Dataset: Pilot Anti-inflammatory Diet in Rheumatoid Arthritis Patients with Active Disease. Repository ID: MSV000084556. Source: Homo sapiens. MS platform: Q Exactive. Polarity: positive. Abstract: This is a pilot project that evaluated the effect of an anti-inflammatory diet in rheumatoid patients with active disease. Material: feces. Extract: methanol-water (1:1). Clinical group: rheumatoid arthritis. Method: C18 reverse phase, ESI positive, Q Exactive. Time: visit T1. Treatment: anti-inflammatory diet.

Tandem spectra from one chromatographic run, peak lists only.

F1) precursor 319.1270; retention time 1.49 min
- other peaks (up to 15%): 301.119; 84.082; 309.103; 70.066; 86.097; 129.103; 110.072; 133.983; 211.088; 175.841
- main peaks (over 15%): 319.128

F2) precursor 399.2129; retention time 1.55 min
- other peaks (up to 15%): 187.108; 70.066; 84.081; 299.162; 86.097; 246.767; 116.071; 178.061; 89.005
- main peaks (over 15%): 399.214

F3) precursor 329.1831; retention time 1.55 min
- other peaks (up to 15%): 84.081; 86.097; 70.066; 129.103; 72.081; 184.909; 311.270; 298.217
- main peaks (over 15%): 329.180

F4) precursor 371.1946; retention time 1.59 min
- other peaks (up to 15%): 309.106; 72.081; 86.097; 116.071; 130.087; 84.045; 129.102; 64.068; 108.137
- main peaks (over 15%): 371.192; 84.081; 70.066

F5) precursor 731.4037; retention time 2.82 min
- other peaks (up to 15%): 70.066; 72.082; 180.101; 129.103; 276.146; 84.082; 545.851; 699.532; 347.085; 102.072; 61.963
- main peaks (over 15%): 731.404; 86.097

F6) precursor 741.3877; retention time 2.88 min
- other peaks (up to 15%): 86.097; 180.102; 133.086; 84.082; 136.841; 346.253; 124.004; 110.072
- main peaks (over 15%): 741.386; 89.060; 70.066

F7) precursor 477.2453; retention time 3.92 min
- main peaks (over 15%): 126.092; 55.055; 81.071; 95.086; 83.086; 277.142; 121.102; 84.082; 180.102; 168.102; 221.154; 293.187; 166.086; 303.812

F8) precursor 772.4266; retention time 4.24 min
- other peaks (up to 15%): 345.182; 202.085; 124.076; 358.188; 301.155; 315.169; 355.164; 468.246; 166.087; 480.252
- main peaks (over 15%): 180.102; 357.181; 303.171; 482.265

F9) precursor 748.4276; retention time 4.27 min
- other peaks (up to 15%): 152.071; 164.071; 305.187; 126.092; 271.144; 83.086
- main peaks (over 15%): 180.102; 331.165; 456.250

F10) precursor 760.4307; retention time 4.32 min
- other peaks (up to 15%): 166.087; 86.097; 666.713; 126.092; 124.076; 321.088; 178.086
- main peaks (over 15%): 180.102; 303.171; 343.165; 345.181; 344.172; 470.263; 468.249

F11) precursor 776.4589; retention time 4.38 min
- other peaks (up to 15%): 299.175; 305.186; 303.170; 192.102; 178.086; 126.092
- main peaks (over 15%): 180.102; 484.281; 359.197

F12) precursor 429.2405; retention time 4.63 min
- other peaks (up to 15%): 159.117; 213.165; 121.102; 285.221; 107.086; 161.133
- main peaks (over 15%): 429.240; 151.076; 81.071; 95.086; 84.081; 109.101; 393.278; 135.117
